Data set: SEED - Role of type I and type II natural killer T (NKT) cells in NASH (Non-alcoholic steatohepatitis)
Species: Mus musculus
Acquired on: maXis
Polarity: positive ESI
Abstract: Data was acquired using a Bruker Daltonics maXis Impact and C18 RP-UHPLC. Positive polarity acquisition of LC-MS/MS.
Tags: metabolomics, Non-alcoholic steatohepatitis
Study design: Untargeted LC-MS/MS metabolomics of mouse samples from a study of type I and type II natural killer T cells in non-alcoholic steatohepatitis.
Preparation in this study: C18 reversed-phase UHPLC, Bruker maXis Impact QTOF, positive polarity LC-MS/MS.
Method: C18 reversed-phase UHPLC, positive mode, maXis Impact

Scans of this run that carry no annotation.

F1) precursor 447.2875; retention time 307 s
strong (>30%): 447.2930
weak (<5%): 133.1011 136.0646 137.0446 147.1151 155.0830 175.1132 385.1952 445.2615

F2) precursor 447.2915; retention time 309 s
strong (>30%): 447.2919
weak (<5%): 110.0741 133.1011 137.0555 151.0744 386.2791 445.2529

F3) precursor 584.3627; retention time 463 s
strong (>30%): 561.3458 562.3488
medium (5-30%): 279.2311 543.3426 563.3561 579.3566 580.3591
weak (<5%): 280.2346 297.2460 507.3829 544.3432

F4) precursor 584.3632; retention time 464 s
strong (>30%): 561.3474
medium (5-30%): 279.2333 543.3398 562.3524 563.3509 579.3569
weak (<5%): 261.2260 513.2898 531.2969 544.3331 580.3541

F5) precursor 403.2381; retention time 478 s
strong (>30%): 174.0906 188.1072 202.1222 213.1140 228.1381 373.1910 388.2123 403.2368
medium (5-30%): 173.0836 189.1089 216.1362 333.1614 374.1926 387.2097

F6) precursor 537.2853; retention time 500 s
strong (>30%): 537.2865
medium (5-30%): 89.0604 133.0844 437.2731 509.2885 510.2985 522.2751
weak (<5%): 422.2420

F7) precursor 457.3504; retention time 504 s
strong (>30%): 457.3489
medium (5-30%): 165.0900
weak (<5%): 109.1016

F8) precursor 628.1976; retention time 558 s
strong (>30%): 223.0639 299.0623 355.0696 356.0706
medium (5-30%): 224.0632 225.0428 266.9987 281.0524 285.0094 341.0177 357.0671 359.0285 371.1018 429.0898

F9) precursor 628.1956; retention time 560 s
strong (>30%): 223.0634 299.0621 355.0699 356.0704
medium (5-30%): 224.0639 225.0443 267.0002 281.0518 285.0110 286.0103 300.0628 357.0687 359.0291 371.1017

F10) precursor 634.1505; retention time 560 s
strong (>30%): 356.0716 357.0698 358.0683 634.1519
medium (5-30%): 223.0661 224.0661 225.0513 226.0582 287.0022 300.0642 301.0616 302.0620 361.0271 631.4098

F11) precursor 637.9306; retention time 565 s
strong (>30%): 87.0455 617.4096 635.1561
medium (5-30%): 90.9777 203.1279 341.1971 533.3300 617.9064 636.1476

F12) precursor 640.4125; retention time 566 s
strong (>30%): 640.4114
medium (5-30%): 87.0439 311.2951
weak (<5%): 617.4044

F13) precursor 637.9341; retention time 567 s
strong (>30%): 87.0449 617.3973 617.9221 635.1448
medium (5-30%): 311.2923 390.8559

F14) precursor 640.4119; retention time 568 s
strong (>30%): 640.4116
medium (5-30%): 87.0468 515.3187 617.4109 617.9095

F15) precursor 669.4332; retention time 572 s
strong (>30%): 669.4308
medium (5-30%): 87.0439 646.4334 646.9398
weak (<5%): 203.1288 417.2462

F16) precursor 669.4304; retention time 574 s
strong (>30%): 669.4315
medium (5-30%): 87.0444 646.4271
weak (<5%): 203.1287 646.9313

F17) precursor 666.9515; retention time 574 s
strong (>30%): 87.0445
medium (5-30%): 457.2800 646.4290 646.9330 647.4327

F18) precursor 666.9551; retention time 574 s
strong (>30%): 87.0452 646.4232 646.9235 664.4352

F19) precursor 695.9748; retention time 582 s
strong (>30%): 87.0442 203.1281 675.4435

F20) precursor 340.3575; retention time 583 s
strong (>30%): 340.3575
medium (5-30%): 88.0763

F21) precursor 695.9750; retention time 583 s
strong (>30%): 87.0450 203.1228 675.4505
medium (5-30%): 115.0758

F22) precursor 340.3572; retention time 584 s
strong (>30%): 340.3574
medium (5-30%): 88.0776

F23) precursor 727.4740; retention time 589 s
strong (>30%): 727.4728
medium (5-30%): 87.0447 725.4948
weak (<5%): 200.1197 261.1723 704.4592 724.8380 725.1362

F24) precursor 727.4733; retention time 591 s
strong (>30%): 727.4744
medium (5-30%): 87.0447 725.1414
weak (<5%): 203.1267 229.1483 417.2522 475.2839 649.4109 704.4698 704.9623 705.4868 724.8000 725.4787 725.8470

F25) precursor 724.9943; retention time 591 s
strong (>30%): 87.0446
medium (5-30%): 200.1223 203.1301 704.4784

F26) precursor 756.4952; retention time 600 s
strong (>30%): 756.4952
medium (5-30%): 87.0457
weak (<5%): 145.0888 203.1264 229.1407 733.4883

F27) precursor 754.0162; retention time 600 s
strong (>30%): 87.0438 200.1233
medium (5-30%): 107.9668 117.0882

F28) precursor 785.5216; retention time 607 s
strong (>30%): 785.5162
medium (5-30%): 87.0463 200.1200 203.1289
weak (<5%): 157.1038 258.1694

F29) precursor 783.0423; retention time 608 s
strong (>30%): 87.0449 203.1285 261.1697
medium (5-30%): 200.1211 319.2160 725.8400 762.5135

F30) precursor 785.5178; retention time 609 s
strong (>30%): 785.5161
medium (5-30%): 87.0443 203.1291
weak (<5%): 117.0917 145.0838 200.1223 261.1683 707.4584 783.1864 783.5237

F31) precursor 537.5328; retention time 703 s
strong (>30%): 282.2802
medium (5-30%): 281.2955 283.2820 299.3079
weak (<5%): 90.9776 158.9650 162.9949 226.9516 300.3067

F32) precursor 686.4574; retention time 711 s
strong (>30%): 226.9511 686.4544
medium (5-30%): 90.9755 158.9630 243.9433 525.3507 670.7995 683.4328
